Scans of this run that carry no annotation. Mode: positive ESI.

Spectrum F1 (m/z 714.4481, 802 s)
714.449  10000, 710.491  303, 463.252  293, 479.244  251, 375.198  250, 711.509  233,
287.141  206, 641.342  206, 199.092  200, 347.165  187, 127.032  173, 435.234  167,
277.217  156

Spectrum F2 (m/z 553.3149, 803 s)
553.319  10000, 551.322  3943, 522.305  862, 550.636  736, 184.890  347, 89.055  337,
241.115  326, 278.083  294, 541.309  294, 232.132  273, 517.283  273, 262.710  263,
325.979  263, 160.021  242, 281.038  242, 479.243  242, 485.322  242, 533.883  242,
415.039  231, 493.304  231, 494.300  231, 511.420  231

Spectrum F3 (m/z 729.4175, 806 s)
729.418  10000, 371.097  1252, 727.407  891, 669.407  836, 727.444  749, 225.038  599,
429.090  599, 372.095  559, 355.071  520, 299.050  418, 670.426  402, 356.087  370,
359.030  363, 569.323  331, 445.121  323, 727.359  299, 281.048  284, 301.053  284,
431.094  284, 356.053  268, 251.108  236, 207.034  229

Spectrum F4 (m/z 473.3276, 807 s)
133.085  10000, 471.330  4924, 277.217  3870, 177.105  3618, 359.207  3467, 304.198  3015,
87.044  2964, 165.090  2964, 459.272  2864, 411.230  2563, 464.818  2211, 124.079  2061,
135.085  2010, 467.793  2010, 121.063  1959, 209.118  1809, 232.125  1809, 460.280  1809,
397.965  1709, 134.082  1658, 360.194  1658, 315.177  1558

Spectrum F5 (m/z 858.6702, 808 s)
283.263  10000, 858.669  7236, 284.263  1511, 233.190  1104, 277.213  595, 801.499  493,
121.065  399, 281.271  384, 133.083  337, 713.442  321, 626.392  305

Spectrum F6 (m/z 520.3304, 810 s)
89.058  10000, 520.338  6860, 119.085  4453, 233.187  4453, 509.349  4453, 190.895  4307,
504.303  4160, 232.128  3870, 508.844  3503, 453.251  3284, 452.247  3140, 461.770  3066,
376.716  2773, 260.166  2627, 503.317  2627, 326.718  2482, 375.231  2408, 512.318  2335,
423.064  2263, 518.347  2263, 199.057  2117, 210.112  2117

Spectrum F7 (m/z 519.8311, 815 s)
503.314  10000, 517.346  6885, 508.841  6406, 455.255  6108, 233.191  5811, 511.325  5508,
89.062  5449, 517.381  4551, 210.115  4492, 517.863  3833, 133.083  3054, 504.323  3054,
519.823  2993, 277.214  2815, 453.282  2815, 165.090  2515, 80.948  2335, 276.146  2335,
485.324  2275, 177.113  2216, 221.141  2216, 232.129  2156

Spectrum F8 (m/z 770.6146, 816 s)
283.262  10000, 770.617  6646, 284.265  2014, 121.065  514, 283.229  514, 667.425  345,
233.189  337, 713.425  321, 344.787  305

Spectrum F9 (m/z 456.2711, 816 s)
456.269  10000, 445.785  1605, 304.192  1472, 177.115  1204, 203.107  1137, 121.066  1104,
453.227  1070, 233.191  1037, 277.217  1037, 210.115  1003, 117.070  970, 451.232  936,
143.033  903, 232.119  903, 278.218  903, 407.201  903, 423.272  870, 450.255  836,
90.978  803, 222.954  803, 453.189  803, 131.070  769

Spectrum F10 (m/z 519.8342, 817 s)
89.059  10000, 133.086  9043, 503.304  6089, 190.904  4392, 449.286  3826, 177.105  3303,
221.139  2869, 254.141  2610, 209.117  2217, 277.218  2217, 508.850  2217, 210.120  2087,
509.332  2043, 517.370  1913, 512.314  1696, 239.136  1652, 276.143  1652, 323.734  1652,
511.327  1652, 233.191  1565, 265.170  1522, 226.951  1434

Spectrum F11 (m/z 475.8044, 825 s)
459.284  10000, 133.083  5552, 121.063  3779, 89.059  3254, 467.791  3110, 467.296  2966,
131.071  2678, 411.723  2632, 370.232  2537, 233.190  2488, 177.117  2296, 165.090  2057,
166.085  2057, 304.199  2009, 411.234  2009, 474.280  1770, 89.037  1722, 467.990  1675,
151.071  1578, 155.099  1578, 348.735  1578, 188.098  1531

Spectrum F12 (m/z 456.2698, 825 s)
456.272  10000, 389.212  2183, 445.274  1925, 453.798  1197, 445.770  1127, 133.084  1104,
89.048  963, 210.118  869, 304.696  822, 437.238  822, 118.962  775, 414.166  751,
172.053  657, 453.227  657, 247.210  634, 263.843  634, 259.197  610, 103.035  587,
233.192  587, 277.227  563, 80.946  540, 215.087  540

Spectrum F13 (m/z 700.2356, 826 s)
371.100  10000, 299.060  7437, 225.042  5664, 355.069  4861, 223.063  3657, 285.010  3191,
372.100  3062, 356.070  2496, 445.120  2333, 359.026  2316, 297.082  2291, 239.094  1776,
300.060  1702, 697.426  1628, 301.059  1514, 283.030  1310, 446.118  1268, 373.098  1244,
429.086  1236, 281.047  1179, 226.042  1146, 266.997  1105

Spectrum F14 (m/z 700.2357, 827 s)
371.099  10000, 299.060  9941, 225.043  7759, 445.123  6934, 355.066  5991, 223.061  5356,
285.009  5181, 372.104  4661, 297.081  3806, 266.999  3677, 446.114  3372, 697.417  2764,
373.093  2590, 359.022  2301, 429.085  2286, 283.030  2214, 300.063  2170, 447.120  1940,
226.043  1636, 301.055  1592, 167.054  1562, 356.075  1505

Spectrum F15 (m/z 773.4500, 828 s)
773.450  10000, 713.448  2097, 283.267  1433, 771.453  1422, 714.442  622, 771.398  558,
770.612  443, 467.244  411, 317.887  369, 569.309  369, 391.831  348, 500.301  337,
121.102  306, 566.834  306, 500.793  285, 539.998  285, 278.213  274, 184.888  263,
277.040  253, 349.178  253, 538.349  253, 153.000  242

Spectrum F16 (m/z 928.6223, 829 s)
928.620  10000, 757.472  7358, 758.471  2452, 233.188  1415, 277.215  1377, 133.087  1094,
845.519  1057, 759.475  1019, 771.405  981, 209.115  811, 479.256  773, 405.258  755,
149.092  698, 846.516  698, 911.589  698, 670.422  679, 861.478  660, 265.185  641,
801.492  641, 926.784  641, 271.152  623, 111.039  604

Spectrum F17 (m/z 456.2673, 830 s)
456.268  10000, 166.088  1237, 445.277  1060, 389.723  883, 133.090  813, 133.076  636,
113.126  618, 453.804  601, 122.060  583, 305.199  530, 389.214  530, 210.123  512,
385.233  477, 419.166  477, 359.196  459, 199.091  442, 89.062  424, 188.108  424,
348.220  406, 386.979  406, 442.106  389, 209.118  371

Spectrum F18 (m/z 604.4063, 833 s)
604.409  10000, 133.085  3843, 537.339  3079, 233.189  1281, 267.874  985, 586.978  985,
601.349  936, 129.987  911, 277.215  911, 260.893  887, 559.388  862, 255.161  837,
522.839  813, 161.082  739, 328.189  739, 437.231  714, 87.043  665, 302.810  665,
359.195  665, 413.091  665, 589.415  665, 602.292  665

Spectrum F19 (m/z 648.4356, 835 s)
648.433  10000, 582.362  3721, 133.085  3445, 581.372  3416, 277.218  2500, 603.406  1616,
79.061  1464, 645.314  1342, 438.285  1250, 205.098  1128, 646.418  1128, 165.091  1067,
581.322  1067, 147.078  1036, 155.096  975, 163.109  975, 632.401  975, 268.968  945,
582.420  915, 311.874  884, 564.854  884, 226.950  854

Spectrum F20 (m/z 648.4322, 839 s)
648.434  10000, 582.376  2410, 581.361  2289, 277.218  1837, 233.182  1506, 583.371  1476,
165.094  1175, 538.349  1024, 581.407  964, 205.113  903, 177.113  873, 261.198  873,
438.301  873, 318.032  844, 341.942  844, 121.060  813, 279.164  813, 89.061  783,
119.047  783, 487.836  783, 581.299  783, 292.878  753

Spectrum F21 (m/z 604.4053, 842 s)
604.406  10000, 537.344  4724, 233.188  3916, 177.103  3235, 234.188  2128, 538.330  2000,
165.089  1873, 277.212  1617, 188.101  1489, 133.102  1404, 544.315  1362, 596.885  1277,
602.485  1234, 157.121  1191, 217.168  1191, 438.219  1107, 500.266  1107, 515.938  1107,
456.267  1064, 597.418  1064, 149.126  1021, 478.285  1021

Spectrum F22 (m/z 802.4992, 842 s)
802.500  10000, 669.428  679, 799.560  586, 798.542  524, 781.516  334, 271.148  228,
567.295  223, 199.094  205, 463.248  196, 523.269  179, 689.373  170, 233.189  158,
215.089  149, 243.121  146, 581.366  141, 800.562  135, 133.086  129, 273.130  126,
246.106  123, 551.299  123, 337.900  120, 621.425  120

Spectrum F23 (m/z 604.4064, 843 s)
604.406  10000, 537.333  6768, 233.188  3999, 538.345  3691, 133.085  3154, 121.064  2693,
277.210  1885, 321.244  1500, 303.229  1384, 467.762  1384, 601.367  1307, 277.181  1270,
455.807  1270, 128.956  1230, 157.081  1230, 234.181  1192, 135.069  1115, 151.075  1000,
184.877  1000, 88.050  961, 145.962  961, 165.087  923

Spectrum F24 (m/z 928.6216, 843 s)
928.622  10000, 757.471  4985, 355.067  4236, 371.099  3787, 233.187  2321, 758.476  1931,
277.216  1857, 446.123  1602, 356.069  1587, 373.093  1572, 299.057  1482, 357.063  1332,
372.106  1317, 759.492  1213, 912.597  1213, 177.109  1168, 223.060  1093, 911.583  1033,
266.998  988, 445.129  973, 147.077  928, 429.081  928

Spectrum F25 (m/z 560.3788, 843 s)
560.387  10000, 493.316  3088, 233.190  2175, 89.059  1719, 121.065  1649, 147.080  1649,
277.215  1544, 393.205  1404, 90.973  1333, 494.316  1333, 209.112  1299, 158.957  1193,
80.948  1158, 188.101  1158, 348.723  1158, 177.124  1088, 115.027  1053, 275.235  1017,
304.191  1017, 165.093  983, 276.156  983, 288.941  983

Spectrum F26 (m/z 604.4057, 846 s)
604.403  10000, 537.338  3306, 538.338  2465, 315.182  1625, 601.354  1569, 265.162  1428,
447.274  980, 321.258  952, 439.080  924, 600.891  897, 559.378  840, 234.185  812,
369.990  812, 602.332  812, 131.066  756, 303.989  756, 267.220  728, 166.093  700,
121.064  645, 149.082  645, 257.249  645, 310.243  645

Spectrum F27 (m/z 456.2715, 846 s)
456.266  10000, 451.230  1158, 445.293  979, 407.222  963, 177.110  848, 389.219  718,
445.777  685, 446.275  669, 393.206  636, 394.203  587, 270.170  522, 226.119  490,
453.242  490, 454.285  490, 304.190  473, 329.177  473, 392.249  473, 225.136  457,
89.057  424, 121.068  424, 233.189  424, 349.174  408

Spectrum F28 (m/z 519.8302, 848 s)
177.111  10000, 503.312  9614, 89.057  8774, 517.347  7485, 133.089  6387, 511.314  5938,
216.925  5806, 304.200  4517, 508.842  4324, 455.263  3872, 277.210  3806, 452.775  3806,
233.188  3743, 323.714  3354, 517.846  3354, 453.270  3225, 188.106  3162, 348.227  3162,
254.137  3032, 259.206  2839, 504.303  2773, 150.067  2710

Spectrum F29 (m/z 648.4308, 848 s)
648.432  10000, 581.361  5371, 233.180  1987, 582.379  1649, 296.208  909, 305.876  888,
89.059  803, 544.329  803, 645.362  740, 277.211  719, 301.145  698, 150.067  676,
636.648  656, 340.762  634, 185.045  592, 221.101  592, 321.252  550, 353.209  550,
618.322  550, 200.881  529, 378.894  529, 633.433  529

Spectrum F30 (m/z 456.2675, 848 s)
456.271  10000, 445.276  2124, 166.088  1738, 188.100  1180, 89.057  1052, 199.092  1052,
133.085  773, 389.714  773, 452.227  708, 144.073  622, 454.297  622, 348.222  580,
408.154  580, 420.889  580, 205.082  558, 90.977  536, 185.035  536, 233.179  536,
262.915  536, 329.775  536, 389.223  536, 133.070  515

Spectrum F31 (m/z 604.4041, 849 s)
604.410  10000, 537.340  4390, 133.084  1799, 89.056  1306, 233.190  1242, 121.063  1113,
321.237  1028, 447.244  835, 219.177  792, 599.365  771, 601.364  728, 185.032  707,
277.221  707, 538.301  707, 237.116  685, 559.380  685, 162.996  664, 600.938  643,
533.335  621, 583.317  621, 133.063  600, 287.199  600

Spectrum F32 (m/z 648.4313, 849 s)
648.430  10000, 581.364  6738, 233.191  3230, 321.238  2084, 277.215  1736, 89.059  1493,
645.365  1250, 253.149  1111, 185.041  1042, 482.768  1042, 82.944  938, 186.119  938,
455.803  938, 165.105  903, 525.272  868, 583.394  868, 642.444  833, 145.956  798,
287.201  798, 133.084  764, 327.133  764, 371.219  764

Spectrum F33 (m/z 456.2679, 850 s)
456.267  10000, 166.091  891, 389.210  826, 454.298  748, 445.784  710, 210.113  645,
113.132  581, 453.294  581, 271.150  555, 233.199  503, 326.204  503, 348.234  503,
282.183  464, 315.192  426, 309.188  400, 421.281  374, 89.058  361, 445.274  361,
450.235  361, 165.089  349, 209.116  349, 298.166  349

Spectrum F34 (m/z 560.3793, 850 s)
560.384  10000, 456.264  3787, 233.191  3730, 404.241  3165, 493.325  2995, 367.757  2713,
165.091  2656, 277.212  2543, 133.080  2487, 254.140  2430, 253.134  2148, 177.129  2091,
478.277  2091, 552.867  2091, 210.109  2035, 547.333  2035, 221.156  1865, 382.862  1865,
90.973  1752, 456.779  1752, 172.990  1695, 233.126  1695

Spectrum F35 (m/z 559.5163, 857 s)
559.518  10000, 233.190  528, 133.086  375, 89.058  365, 177.111  320, 276.157  281,
556.307  276, 165.090  261, 121.067  212, 493.305  212, 158.962  207, 352.894  207,
515.352  202, 209.114  192, 147.073  182, 298.174  182, 351.997  182, 420.894  177,
113.132  173, 277.218  173, 309.972  173, 326.874  173

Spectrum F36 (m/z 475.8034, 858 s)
133.085  10000, 459.280  5518, 188.104  5479, 177.109  5439, 254.142  4880, 144.074  4519,
467.286  4360, 89.058  3879, 304.190  3279, 411.226  3240, 473.320  2600, 467.787  2520,
199.127  2440, 233.188  2280, 210.114  2200, 475.800  2040, 221.138  1960, 276.158  1880,
265.163  1801, 407.196  1639, 348.211  1600, 411.731  1440

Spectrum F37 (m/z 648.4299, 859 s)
648.433  10000, 581.361  5522, 645.387  3618, 582.366  3572, 646.337  2524, 603.439  2285,
121.064  2142, 175.098  2047, 233.186  1904, 603.410  1857, 133.084  1809, 215.145  1571,
167.100  1523, 646.451  1476, 150.095  1428, 161.086  1381, 420.900  1333, 485.246  1285,
321.125  1238, 336.183  1238, 434.287  1238, 277.214  1190

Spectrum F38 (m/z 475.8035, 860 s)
459.274  10000, 133.082  9062, 89.059  8521, 411.225  4041, 210.116  3843, 408.753  3743,
467.288  3743, 277.212  3252, 475.797  3252, 232.130  3203, 254.142  3054, 177.113  3005,
233.186  2759, 166.090  2710, 411.731  2661, 460.294  2661, 121.064  2413, 409.735  2413,
209.114  2118, 221.131  2069, 326.212  2020, 468.304  2020

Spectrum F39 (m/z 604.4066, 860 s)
604.410  10000, 537.339  7080, 538.341  2888, 277.215  2583, 491.287  1915, 177.108  1671,
233.196  1277, 150.070  1155, 263.155  1125, 602.852  1094, 601.571  1064, 392.945  1003,
165.086  942, 447.255  942, 336.923  881, 353.217  881, 479.746  881, 120.984  851,
278.217  851, 135.086  821, 158.962  821, 191.107  821

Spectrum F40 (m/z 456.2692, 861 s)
456.269  10000, 428.223  840, 451.236  791, 389.709  775, 282.175  609, 314.164  593,
144.075  544, 161.972  527, 129.072  494, 255.140  478, 348.727  461, 438.236  461,
445.279  461, 453.291  461, 166.091  428, 218.119  428, 158.966  412, 216.917  412,
261.211  412, 445.178  412, 451.934  412, 89.064  396

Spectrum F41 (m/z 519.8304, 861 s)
503.309  10000, 89.059  9375, 133.085  8359, 517.355  7812, 304.194  7266, 166.088  5547,
519.837  5312, 113.130  4062, 511.326  3984, 455.754  3906, 511.824  3828, 509.324  3594,
326.205  3438, 359.205  3438, 222.144  3281, 455.262  3125, 271.154  3047, 504.326  3047,
348.220  2812, 453.277  2734, 121.060  2656, 161.115  2578

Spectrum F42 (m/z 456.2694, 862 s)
456.268  10000, 277.215  1401, 389.224  1338, 166.090  1316, 188.105  1210, 453.301  998,
445.273  849, 453.228  828, 349.190  701, 133.084  679, 298.165  679, 144.074  616,
263.972  616, 407.213  616, 451.230  616, 199.100  594, 210.116  594, 400.253  552,
445.778  531, 91.062  510, 90.980  488, 319.143  488

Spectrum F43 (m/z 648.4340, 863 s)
648.429  10000, 581.364  6519, 133.086  3518, 582.372  2964, 233.194  2111, 521.312  1482,
89.054  1371, 478.800  1333, 601.066  1260, 87.046  1185, 309.181  1148, 244.167  1111,
115.077  1037, 234.194  1037, 351.724  1037, 104.988  1000, 174.016  1000, 602.353  1000,
177.109  963, 348.171  963, 354.888  963, 295.951  889

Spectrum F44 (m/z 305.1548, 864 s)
305.155  10000, 303.143  598, 212.233  342, 162.995  293, 144.982  269, 196.978  256,
91.034  244, 90.982  232, 120.005  134

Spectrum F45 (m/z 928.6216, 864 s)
928.617  10000, 233.190  5537, 757.475  3535, 165.092  2744, 277.216  2488, 133.085  2186,
758.480  2023, 669.411  1698, 89.058  1209, 846.538  1186, 121.063  1070, 595.326  1047,
801.503  1047, 226.958  977, 271.152  977, 911.581  884, 275.234  861, 311.290  837,
889.544  790, 625.388  744, 391.207  721, 582.365  721

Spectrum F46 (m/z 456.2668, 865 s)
456.269  10000, 407.204  1877, 407.171  1372, 233.193  1300, 370.235  1191, 89.061  1155,
133.088  1047, 242.832  1047, 392.744  1047, 277.217  1011, 216.919  975, 217.109  903,
252.966  903, 304.186  903, 454.283  903, 172.069  794, 253.065  794, 276.159  794,
389.219  794, 128.954  758, 177.108  758, 261.132  758

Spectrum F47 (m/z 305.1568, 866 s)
305.155  10000, 303.144  761, 212.235  358, 80.946  215, 91.063  215, 247.128  197,
171.999  179

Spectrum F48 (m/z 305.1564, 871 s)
305.154  10000, 303.141  535, 299.841  314, 229.197  258, 213.239  240, 231.073  231,
168.994  212

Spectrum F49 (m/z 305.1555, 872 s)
305.157  10000, 212.234  784, 303.147  497, 98.916  243, 181.911  177, 91.053  133

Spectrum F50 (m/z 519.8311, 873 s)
89.059  10000, 519.833  9116, 133.085  8564, 511.323  7017, 277.206  5747, 503.305  5469,
516.779  5249, 254.138  4861, 508.838  4365, 348.222  4199, 265.170  4089, 177.113  3811,
452.774  3206, 453.271  2708, 91.064  2651, 511.828  2598, 282.694  2430, 129.988  2321,
517.349  2321, 433.243  2209, 518.272  2209, 121.069  2155

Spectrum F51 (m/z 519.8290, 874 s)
89.060  10000, 133.087  8701, 516.789  7788, 511.813  6030, 188.100  5879, 508.835  5728,
87.043  5342, 452.779  4961, 503.291  4961, 177.107  4504, 232.124  4426, 517.357  4426,
210.114  4351, 326.207  4351, 326.709  4045, 233.186  3970, 453.270  3816, 134.093  3740,
353.216  3740, 455.259  3740, 295.686  3511, 184.885  3359

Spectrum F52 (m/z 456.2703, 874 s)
456.267  10000, 389.220  989, 210.116  974, 389.724  960, 445.284  616, 453.219  602,
453.790  602, 454.206  559, 298.173  516, 325.066  430, 167.126  415, 390.051  415,
446.275  401, 453.292  401, 113.133  387, 375.192  387, 414.758  387, 165.090  373,
188.101  373, 326.708  373, 233.187  358, 277.216  358

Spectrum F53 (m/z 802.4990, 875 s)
802.499  10000, 798.548  1142, 799.548  680, 375.203  462, 226.952  400, 133.085  330,
669.417  311, 199.090  295, 243.118  287, 567.298  284, 419.219  252, 463.242  248,
391.195  245, 347.171  225, 670.417  190, 265.962  186, 729.391  186, 121.063  179,
139.072  179, 551.305  179, 311.300  175, 171.060  163

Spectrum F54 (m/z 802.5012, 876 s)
802.501  10000, 798.550  1055, 799.546  476, 375.204  434, 362.926  396, 226.946  366,
781.519  340, 729.404  332, 551.302  323, 233.189  285, 430.913  268, 463.258  268,
523.278  264, 158.960  251, 257.132  243, 278.214  234, 303.136  213, 279.157  174,
800.549  166, 391.203  162, 89.056  157, 596.343  157

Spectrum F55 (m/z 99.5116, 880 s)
97.009  10000, 88.005  2307, 98.007  1473, 83.996  1014, 97.100  761, 97.041  447,
89.001  350, 78.995  314

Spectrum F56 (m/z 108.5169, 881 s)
98.013  10000, 97.009  6035, 96.013  5688, 87.003  4656, 97.946  4312, 98.946  3965

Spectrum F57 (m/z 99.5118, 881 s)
97.009  10000, 98.007  2452, 88.005  1981, 89.000  862

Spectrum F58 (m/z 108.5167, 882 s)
96.010  10000, 97.010  7427, 77.998  3999, 87.006  3713, 88.021  3142, 98.014  2856,
99.019  2856, 106.013  2380, 87.109  1809

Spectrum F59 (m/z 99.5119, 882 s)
97.008  10000, 88.003  3845, 98.006  2252, 87.001  1483, 96.009  714, 88.023  439,
93.955  398, 89.001  302

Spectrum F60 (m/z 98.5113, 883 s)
87.003  10000, 96.008  9048, 97.008  4834, 95.014  925, 88.999  823, 86.008  514,
94.869  488, 74.938  360

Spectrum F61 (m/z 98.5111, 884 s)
96.008  10000, 87.004  9092, 97.009  1960, 77.998  668, 86.006  580, 88.003  569,
90.945  416, 88.026  405, 88.960  350, 89.934  307

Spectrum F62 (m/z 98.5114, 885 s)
87.005  10000, 96.008  8125, 97.009  1768, 87.094  307

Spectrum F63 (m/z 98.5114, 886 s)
87.004  10000, 96.009  9224, 97.010  1775, 88.003  1114, 96.126  453, 95.012  441,
90.958  418, 86.006  302

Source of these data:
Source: Citrus sinensis
MS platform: maXis 4G
Material: leaf
Extract: ethanol (100%)
Dataset: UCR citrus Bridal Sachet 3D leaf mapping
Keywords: citrus, orange, HLB, greening, leaf
